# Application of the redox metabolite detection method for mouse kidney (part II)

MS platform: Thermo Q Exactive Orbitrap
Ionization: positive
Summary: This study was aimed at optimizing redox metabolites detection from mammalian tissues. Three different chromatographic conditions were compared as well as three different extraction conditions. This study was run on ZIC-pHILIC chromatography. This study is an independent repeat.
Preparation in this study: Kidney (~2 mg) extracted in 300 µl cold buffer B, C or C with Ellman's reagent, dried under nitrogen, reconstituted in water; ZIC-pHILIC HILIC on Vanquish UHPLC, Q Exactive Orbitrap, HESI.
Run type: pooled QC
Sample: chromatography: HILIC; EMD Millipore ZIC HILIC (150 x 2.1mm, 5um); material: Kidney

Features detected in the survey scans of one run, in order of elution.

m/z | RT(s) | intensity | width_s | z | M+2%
625.519 | 105 | 3.7e5 | 6 | - | -
518.493 | 105 | 3.5e5 | 13 | - | -
832.513 | 105 | 3.0e5 | 6 | - | -
866.593 | 105 | 3.0e5 | 9 | - | -
629.550 | 105 | 2.4e5 | 6 | - | -
856.512 | 105 | 2.2e5 | 4 | - | -
280.162 | 105 | 1.8e5 | 7 | - | -
235.913 | 105 | 1.7e5 | 6 | - | -
536.504 | 107 | 9.0e5 | 9 | 1 | -
902.394 | 107 | 7.0e5 | 9 | 1 | -
876.559 | 107 | 5.5e5 | 7 | 1 | -
885.367 | 107 | 5.4e5 | 7 | - | -
576.465 | 107 | 4.5e5 | 10 | - | -
760.513 | 107 | 2.6e5 | 7 | - | -
788.520 | 108 | 8.7e5 | 12 | 1 | -
743.541 | 108 | 4.6e5 | 17 | - | -
89.953 | 108 | 4.0e5 | 10 | - | -
538.163 | 108 | 2.9e5 | 16 | - | -
344.261 | 108 | 2.6e5 | 13 | - | -
85.170 | 108 | 1.7e5 | 15 | - | -
804.591 | 110 | 7.5e5 | 13 | - | -
611.184 | 110 | 6.5e5 | 12 | - | -
90.954 | 110 | 5.3e5 | 15 | - | -
716.522 | 110 | 4.8e5 | 17 | - | -
852.552 | 110 | 4.4e5 | 15 | - | -
444.332 | 110 | 3.6e5 | 12 | - | -
538.519 | 110 | 2.7e5 | 7 | - | -
90.842 | 110 | 2.6e5 | 10 | - | -
92.957 | 110 | 2.6e5 | 14 | - | -
92.396 | 110 | 2.3e5 | 9 | - | -
89.393 | 110 | 1.8e5 | 10 | - | -
82.278 | 110 | 1.7e5 | 10 | - | -
878.568 | 111 | 8.7e5 | 13 | 1 | -
89.840 | 111 | 7.5e5 | 17 | - | -
87.175 | 111 | 7.4e5 | 6 | - | -
740.557 | 111 | 7.4e5 | 13 | - | -
754.539 | 111 | 7.4e5 | 17 | 1 | -
684.202 | 111 | 7.1e5 | 13 | 1 | -
88.286 | 111 | 6.5e5 | 19 | - | -
90.956 | 111 | 6.5e5 | 15 | - | -
92.733 | 111 | 6.2e5 | 16 | - | -
762.507 | 111 | 6.0e5 | 12 | 1 | -
858.598 | 111 | 5.9e5 | 20 | 1 | -
752.558 | 111 | 5.2e5 | 20 | 1 | -
860.613 | 111 | 5.1e5 | 16 | 1 | -
92.731 | 111 | 4.9e5 | 20 | - | -
612.183 | 111 | 4.6e5 | 10 | - | -
840.587 | 111 | 3.9e5 | 13 | - | -
201.641 | 111 | 3.9e5 | 13 | - | -
92.509 | 111 | 3.5e5 | 16 | - | -
87.286 | 111 | 3.4e5 | 19 | - | -
91.067 | 111 | 3.3e5 | 17 | - | -
91.066 | 111 | 3.3e5 | 17 | - | -
822.562 | 111 | 3.2e5 | 9 | - | -
87.839 | 111 | 3.2e5 | 17 | - | -
86.728 | 111 | 3.2e5 | 13 | - | -
468.390 | 111 | 3.0e5 | 17 | - | -
92.507 | 111 | 2.9e5 | 13 | - | -
364.342 | 111 | 2.8e5 | 16 | - | -
408.368 | 111 | 2.7e5 | 17 | - | -
90.843 | 111 | 2.7e5 | 12 | - | -
198.146 | 111 | 2.6e5 | 17 | - | -
92.619 | 111 | 2.6e5 | 10 | - | -
85.397 | 111 | 2.6e5 | 13 | - | -
89.394 | 111 | 2.3e5 | 7 | - | -
85.062 | 111 | 2.3e5 | 10 | - | -
92.620 | 111 | 2.2e5 | 9 | - | -
86.508 | 111 | 2.1e5 | 10 | - | -
533.386 | 111 | 1.8e5 | 19 | - | -
536.165 | 113 | 9.0e5 | 17 | 1 | -
720.554 | 113 | 8.9e5 | 17 | 1 | -
744.553 | 113 | 8.3e5 | 19 | 1 | -
746.568 | 113 | 8.3e5 | 14 | - | -
90.066 | 113 | 7.1e5 | 22 | - | -
88.288 | 113 | 5.4e5 | 15 | - | -
84.507 | 113 | 5.2e5 | 12 | - | -
788.556 | 113 | 4.8e5 | 10 | 1 | -
87.173 | 113 | 3.6e5 | 12 | - | -
81.728 | 113 | 3.4e5 | 20 | - | -
87.841 | 113 | 3.4e5 | 14 | - | -
848.616 | 113 | 3.2e5 | 12 | - | -
92.844 | 113 | 3.1e5 | 17 | - | -
92.283 | 113 | 3.1e5 | 15 | - | -
81.394 | 113 | 3.0e5 | 14 | - | -
824.576 | 113 | 3.0e5 | 9 | - | -
87.510 | 113 | 3.0e5 | 16 | - | -
223.063 | 113 | 2.6e5 | 16 | - | -
759.223 | 113 | 2.6e5 | 20 | - | -
84.061 | 113 | 2.4e5 | 6 | - | -
85.394 | 113 | 2.1e5 | 13 | - | -
85.061 | 113 | 2.0e5 | 12 | - | -
85.174 | 113 | 1.9e5 | 7 | - | -
84.395 | 114 | 9.2e5 | 19 | - | -
776.558 | 114 | 9.2e5 | 15 | 1 | -
792.651 | 114 | 8.7e5 | 10 | - | -
806.632 | 114 | 8.6e5 | 12 | - | -
820.583 | 114 | 8.2e5 | 16 | 1 | -
81.617 | 114 | 7.7e5 | 32 | - | -
84.508 | 114 | 7.1e5 | 20 | - | -
797.586 | 114 | 6.5e5 | 12 | 1 | -
87.399 | 114 | 5.5e5 | 31 | - | -
89.954 | 114 | 5.3e5 | 13 | - | -
774.598 | 114 | 5.3e5 | 17 | - | -
84.620 | 114 | 5.0e5 | 28 | - | -
84.950 | 114 | 4.2e5 | 16 | - | -
87.287 | 114 | 4.1e5 | 13 | - | -
90.065 | 114 | 4.0e5 | 23 | - | -
805.593 | 114 | 4.0e5 | 9 | - | -
92.285 | 114 | 3.8e5 | 16 | - | -
90.178 | 114 | 3.3e5 | 20 | - | -
748.582 | 114 | 3.2e5 | 10 | - | -
92.843 | 114 | 3.1e5 | 19 | - | -
84.949 | 114 | 3.1e5 | 19 | - | -
81.393 | 114 | 3.0e5 | 14 | - | -
86.726 | 114 | 2.9e5 | 14 | - | -
338.342 | 114 | 2.9e5 | 9 | - | -
762.540 | 114 | 2.6e5 | 19 | - | -
718.538 | 114 | 2.6e5 | 19 | - | -
90.730 | 114 | 2.4e5 | 17 | - | -
90.176 | 114 | 2.4e5 | 19 | - | -
92.395 | 114 | 2.2e5 | 9 | - | -
86.506 | 114 | 1.8e5 | 10 | - | -
764.613 | 115 | 8.1e5 | 32 | - | -
772.584 | 115 | 7.2e5 | 19 | 1 | -
678.470 | 115 | 4.8e5 | 14 | - | -
782.629 | 115 | 3.9e5 | 6 | - | -
81.729 | 115 | 3.9e5 | 33 | - | -
87.398 | 115 | 3.6e5 | 20 | - | -
84.619 | 115 | 3.5e5 | 22 | - | -
87.511 | 115 | 3.2e5 | 19 | - | -
85.398 | 115 | 2.5e5 | 13 | - | -
741.560 | 115 | 2.5e5 | 16 | - | -
201.892 | 115 | 1.6e5 | 9 | - | -
526.313 | 117 | 6.0e5 | 13 | - | -
77.950 | 117 | 6.0e5 | 19 | - | -
796.582 | 117 | 5.5e5 | 15 | - | -
470.069 | 117 | 5.3e5 | 10 | - | -
747.574 | 117 | 4.0e5 | 13 | - | -
570.283 | 117 | 3.6e5 | 7 | - | -
211.180 | 117 | 2.1e5 | 53 | - | -
260.149 | 118 | 4.6e5 | 7 | - | -
77.949 | 118 | 4.5e5 | 17 | - | -
675.543 | 118 | 4.5e5 | 22 | 1 | -
839.628 | 118 | 3.5e5 | 16 | - | -
622.408 | 118 | 3.4e5 | 7 | - | -
434.084 | 118 | 3.4e5 | 7 | - | -
729.590 | 118 | 3.4e5 | 13 | - | -
312.229 | 118 | 3.3e5 | 7 | - | -
482.421 | 118 | 3.1e5 | 12 | - | -
428.022 | 118 | 3.0e5 | 6 | - | -
754.570 | 118 | 2.7e5 | 13 | - | -
78.173 | 120 | 9.1e5 | 19 | - | -
689.559 | 120 | 8.3e5 | 23 | - | -
78.286 | 120 | 5.4e5 | 35 | - | -
645.303 | 120 | 4.6e5 | 9 | - | -
554.288 | 120 | 4.3e5 | 10 | - | -
765.618 | 120 | 4.3e5 | 12 | - | -
555.292 | 120 | 4.1e5 | 10 | - | -
78.062 | 120 | 2.7e5 | 12 | - | -
78.061 | 120 | 2.5e5 | 13 | - | -
207.159 | 120 | 2.2e5 | 10 | - | -
472.342 | 121 | 9.3e5 | 12 | 1 | -
361.274 | 121 | 7.6e5 | 15 | - | -
345.275 | 121 | 6.8e5 | 9 | - | -
566.382 | 121 | 6.7e5 | 25 | - | -
546.283 | 121 | 6.2e5 | 9 | - | -
506.359 | 121 | 6.1e5 | 9 | - | -
623.318 | 121 | 4.9e5 | 9 | - | -
332.207 | 121 | 4.8e5 | 13 | - | -
474.358 | 121 | 3.4e5 | 13 | - | -
478.389 | 121 | 2.8e5 | 10 | - | -
273.253 | 121 | 2.7e5 | 7 | - | -
456.405 | 123 | 8.3e5 | 20 | - | -
570.354 | 123 | 8.1e5 | 10 | - | -
464.313 | 123 | 7.6e5 | 16 | - | -
438.298 | 123 | 6.8e5 | 20 | - | -
146.980 | 123 | 6.7e5 | 111 | - | -
548.370 | 123 | 5.3e5 | 12 | - | -
748.612 | 123 | 3.8e5 | 19 | - | -
510.392 | 124 | 6.4e5 | 20 | - | -
236.222 | 124 | 6.0e5 | 16 | - | -
88.076 | 124 | 3.5e5 | 6 | - | -
790.620 | 124 | 3.4e5 | 19 | - | -
478.293 | 126 | 9.1e5 | 16 | - | -
446.326 | 126 | 8.7e5 | 16 | - | -
580.361 | 126 | 7.8e5 | 10 | - | -
550.387 | 126 | 7.2e5 | 16 | - | -
89.842 | 126 | 3.8e5 | 9 | - | -
480.344 | 127 | 8.4e5 | 13 | - | -
264.180 | 127 | 7.1e5 | 7 | - | -
422.324 | 127 | 7.1e5 | 22 | - | -
238.055 | 128 | 5.7e5 | 9 | - | -
414.131 | 130 | 8.6e5 | 9 | - | -
151.031 | 130 | 8.5e5 | 13 | - | -
483.328 | 130 | 8.3e5 | 20 | - | -
504.343 | 130 | 6.7e5 | 9 | - | -
442.353 | 130 | 5.4e5 | 20 | - | -
466.329 | 130 | 4.7e5 | 23 | - | -
116.062 | 131 | 9.2e5 | 13 | - | -
371.327 | 131 | 8.6e5 | 13 | - | -
129.070 | 131 | 5.0e5 | 18 | - | -
386.326 | 131 | 4.6e5 | 12 | - | -
543.326 | 131 | 4.3e5 | 13 | - | -
414.358 | 131 | 4.0e5 | 23 | - | -
91.769 | 131 | 3.4e5 | 12 | - | -
731.606 | 133 | 8.6e5 | 34 | - | -
240.195 | 133 | 8.5e5 | 16 | - | -
152.026 | 133 | 8.3e5 | 12 | - | -
785.651 | 133 | 8.0e5 | 50 | - | -
239.997 | 133 | 7.0e5 | 16 | - | -
165.010 | 133 | 6.8e5 | 13 | - | -
124.086 | 133 | 6.6e5 | 16 | - | -
440.337 | 133 | 5.4e5 | 7 | - | -
78.285 | 133 | 5.3e5 | 38 | - | -
184.069 | 133 | 3.2e5 | 22 | - | -
237.092 | 134 | 6.3e5 | 12 | - | -
468.308 | 134 | 6.3e5 | 16 | - | -
220.083 | 134 | 5.5e5 | 12 | - | -
787.666 | 134 | 4.4e5 | 54 | - | -
382.295 | 134 | 4.4e5 | 10 | - | -
759.633 | 134 | 3.7e5 | 29 | - | -
165.047 | 136 | 7.7e5 | 19 | - | -
84.509 | 136 | 4.6e5 | 22 | - | -
128.062 | 137 | 8.9e5 | 16 | - | -
368.279 | 137 | 7.7e5 | 18 | - | -
189.046 | 137 | 7.3e5 | 15 | - | -
348.065 | 137 | 7.1e5 | 10 | - | -
146.117 | 137 | 6.3e5 | 7 | - | -
298.274 | 137 | 4.8e5 | 22 | - | -
414.321 | 139 | 6.6e5 | 10 | - | -
206.073 | 139 | 5.1e5 | 12 | - | -
388.254 | 139 | 4.9e5 | 10 | - | -
776.557 | 139 | 4.7e5 | 18 | - | -
203.139 | 139 | 4.0e5 | 7 | - | -
245.185 | 140 | 7.0e5 | 7 | - | -
222.068 | 140 | 6.2e5 | 18 | - | -
750.542 | 140 | 3.6e5 | 18 | - | -
225.081 | 142 | 8.6e5 | 9 | - | -
241.179 | 142 | 8.3e5 | 7 | - | -
344.228 | 142 | 5.3e5 | 7 | - | -
164.074 | 142 | 4.8e5 | 9 | - | -
829.555 | 142 | 4.7e5 | 32 | - | -
89.060 | 142 | 3.4e5 | 6 | - | -
227.078 | 142 | 3.2e5 | 9 | - | -
752.557 | 142 | 2.8e5 | 21 | - | -
304.248 | 143 | 8.4e5 | 7 | - | -
230.066 | 143 | 6.6e5 | 9 | - | -
386.290 | 143 | 6.3e5 | 7 | - | -
388.305 | 143 | 5.2e5 | 13 | - | -
815.694 | 143 | 4.6e5 | 28 | - | -
223.169 | 143 | 3.7e5 | 9 | - | -
838.625 | 143 | 3.6e5 | 13 | - | -
790.618 | 143 | 3.0e5 | 19 | - | -
856.582 | 143 | 2.5e5 | 21 | - | -
102.091 | 143 | 2.3e5 | 6 | - | -
315.264 | 145 | 8.9e5 | 7 | - | -
281.134 | 145 | 7.0e5 | 9 | - | -
333.021 | 145 | 5.0e5 | 10 | - | -
268.073 | 145 | 2.7e5 | 7 | - | -
73.065 | 145 | 2.2e5 | 9 | - | -
176.074 | 146 | 8.2e5 | 6 | - | -
302.232 | 146 | 7.8e5 | 4 | - | -
300.201 | 146 | 7.5e5 | 6 | - | -
325.103 | 146 | 5.6e5 | 6 | - | -
384.274 | 146 | 5.3e5 | 12 | - | -
208.097 | 146 | 4.6e5 | 6 | - | -
143.107 | 146 | 3.8e5 | 10 | - | -
237.096 | 146 | 2.7e5 | 7 | - | -
235.100 | 148 | 8.2e5 | 9 | - | -
461.132 | 148 | 7.0e5 | 6 | - | -
181.079 | 148 | 6.5e5 | 10 | - | -
463.165 | 148 | 6.5e5 | 7 | - | -
404.076 | 148 | 5.9e5 | 6 | - | -
266.123 | 148 | 4.8e5 | 7 | - | -
360.274 | 148 | 4.7e5 | 6 | - | -
196.097 | 148 | 4.4e5 | 6 | - | -
448.291 | 148 | 3.7e5 | 9 | - | -
737.579 | 148 | 3.4e5 | 22 | - | -
326.378 | 148 | 3.0e5 | 29 | - | -
814.627 | 148 | 2.6e5 | 13 | - | -
261.180 | 148 | 2.2e5 | 6 | - | -
304.175 | 148 | 2.1e5 | 26 | - | -
707.541 | 148 | 2.1e5 | 21 | - | -
84.619 | 148 | 2.0e5 | 16 | - | -
836.545 | 148 | 1.8e5 | 12 | - | -
285.063 | 149 | 8.5e5 | 13 | - | -
284.197 | 149 | 7.5e5 | 10 | - | -
205.041 | 149 | 5.6e5 | 13 | - | -
242.065 | 149 | 3.9e5 | 9 | - | -
177.047 | 149 | 3.9e5 | 21 | - | -
219.195 | 149 | 3.9e5 | 81 | - | -
418.144 | 149 | 3.8e5 | 9 | - | -
772.527 | 149 | 2.8e5 | 31 | - | -
265.110 | 149 | 2.7e5 | 13 | - | -
174.058 | 149 | 2.2e5 | 9 | - | -
386.136 | 150 | 3.6e5 | 21 | - | -
332.243 | 150 | 3.6e5 | 12 | - | -
272.104 | 150 | 3.2e5 | 25 | - | -
240.064 | 150 | 2.2e5 | 6 | - | -
209.073 | 152 | 8.0e5 | 13 | - | -
726.561 | 152 | 4.2e5 | 40 | - | -
236.222 | 152 | 3.1e5 | 82 | - | -
149.107 | 152 | 2.1e5 | 9 | - | -
254.058 | 153 | 7.7e5 | 24 | - | -
128.107 | 153 | 5.1e5 | 15 | - | -
256.055 | 153 | 4.0e5 | 7 | - | -
428.214 | 153 | 3.7e5 | 15 | - | -
228.096 | 153 | 3.6e5 | 12 | - | -
416.373 | 153 | 3.2e5 | 69 | - | -
297.117 | 153 | 3.0e5 | 15 | - | -
211.070 | 153 | 2.8e5 | 15 | - | -
219.095 | 153 | 2.3e5 | 13 | - | -
473.272 | 153 | 2.2e5 | 15 | - | -
166.086 | 153 | 2.2e5 | 9 | - | -
221.088 | 155 | 3.9e5 | 18 | - | -
197.054 | 155 | 3.5e5 | 13 | - | -
136.021 | 155 | 2.6e5 | 102 | - | -
394.353 | 155 | 2.4e5 | 38 | - | -
113.107 | 155 | 2.2e5 | 50 | - | -
784.515 | 155 | 1.6e5 | 12 | - | -
87.399 | 155 | 1.5e5 | 13 | - | -
353.121 | 156 | 8.0e5 | 331 | - | -
100.076 | 156 | 2.0e5 | 73 | - | -
113.060 | 156 | 1.8e5 | 56 | - | -
253.082 | 156 | 1.7e5 | 13 | - | -
748.613 | 156 | 1.5e5 | 12 | - | -
684.203 | 156 | 1.5e5 | 12 | - | -
88.076 | 158 | 4.5e5 | 76 | - | -
163.087 | 158 | 3.5e5 | 15 | - | -
742.573 | 158 | 2.3e5 | 15 | - | -
192.138 | 158 | 2.1e5 | 46 | - | -
214.180 | 158 | 2.1e5 | 62 | - | -
431.384 | 158 | 2.0e5 | 60 | - | -
354.285 | 158 | 1.6e5 | 16 | - | -
240.115 | 159 | 3.3e5 | 6 | - | -
242.094 | 161 | 7.7e5 | 22 | 1 | 52
172.115 | 161 | 5.3e5 | 335 | - | -
298.347 | 161 | 5.1e5 | 32 | - | -
449.367 | 161 | 2.0e5 | 62 | - | -
664.462 | 161 | 1.6e5 | 24 | - | -
153.091 | 161 | 1.5e5 | 53 | - | -
252.078 | 162 | 8.7e5 | 21 | - | -
162.058 | 162 | 7.0e5 | 19 | - | -
171.102 | 162 | 5.4e5 | 12 | - | -
199.071 | 162 | 3.3e5 | 15 | - | -
224.075 | 162 | 2.8e5 | 15 | - | -
149.071 | 162 | 2.4e5 | 7 | - | -
207.050 | 162 | 2.4e5 | 19 | - | -
77.038 | 162 | 1.9e5 | 15 | - | -
872.769 | 162 | 1.9e5 | 12 | - | -
221.074 | 162 | 1.7e5 | 13 | - | -
221.200 | 164 | 4.5e5 | 18 | - | -
254.075 | 164 | 2.9e5 | 21 | - | -
822.754 | 164 | 2.6e5 | 27 | - | -
229.032 | 164 | 2.6e5 | 13 | - | -
181.026 | 164 | 2.5e5 | 10 | - | -
875.789 | 164 | 2.4e5 | 82 | - | -
219.080 | 164 | 2.3e5 | 21 | - | -
217.155 | 164 | 2.1e5 | 34 | - | -
73.065 | 164 | 1.2e5 | 25 | - | -
90.066 | 164 | 1.0e5 | 10 | - | -
252.107 | 165 | 8.2e5 | 16 | - | -
139.123 | 165 | 2.1e5 | 29 | - | -
202.108 | 165 | 1.9e5 | 15 | - | -
185.165 | 165 | 1.5e5 | 70 | - | -
193.042 | 167 | 1.9e5 | 15 | - | -
160.097 | 168 | 3.4e5 | 18 | - | -
258.070 | 168 | 2.5e5 | 27 | - | -
788.672 | 168 | 2.0e5 | 16 | - | -
221.036 | 168 | 1.8e5 | 16 | - | -
235.169 | 168 | 1.7e5 | 189 | - | -
356.127 | 168 | 1.6e5 | 13 | - | -
269.095 | 170 | 6.8e5 | 19 | - | -
295.168 | 170 | 6.0e5 | 21 | - | -
257.077 | 170 | 3.6e5 | 21 | - | -
339.264 | 170 | 3.5e5 | 71 | - | -
250.111 | 170 | 3.3e5 | 18 | - | -
155.107 | 170 | 2.5e5 | 47 | - | -
877.805 | 170 | 2.4e5 | 89 | - | -
164.038 | 170 | 2.3e5 | 24 | - | -
208.191 | 170 | 2.0e5 | 37 | - | -
248.168 | 170 | 1.5e5 | 9 | - | -
403.305 | 170 | 1.4e5 | 21 | - | -
336.105 | 170 | 1.2e5 | 9 | - | -
846.753 | 170 | 1.1e5 | 9 | - | -
89.060 | 171 | 4.2e5 | 15 | - | -
127.050 | 171 | 4.1e5 | 12 | - | -
412.321 | 171 | 3.3e5 | 29 | - | -
850.784 | 171 | 2.7e5 | 27 | - | -
270.315 | 171 | 2.6e5 | 28 | - | -
482.405 | 171 | 1.9e5 | 124 | - | -
404.129 | 171 | 1.8e5 | 15 | - | -
518.432 | 171 | 1.4e5 | 165 | - | -
824.768 | 171 | 1.3e5 | 15 | - | -
196.154 | 173 | 9.0e5 | 12 | - | -
223.092 | 173 | 3.8e5 | 18 | - | -
125.071 | 173 | 3.6e5 | 27 | - | -
110.024 | 173 | 3.3e5 | 16 | - | -
133.086 | 173 | 2.1e5 | 13 | - | -
336.311 | 173 | 1.9e5 | 199 | - | -
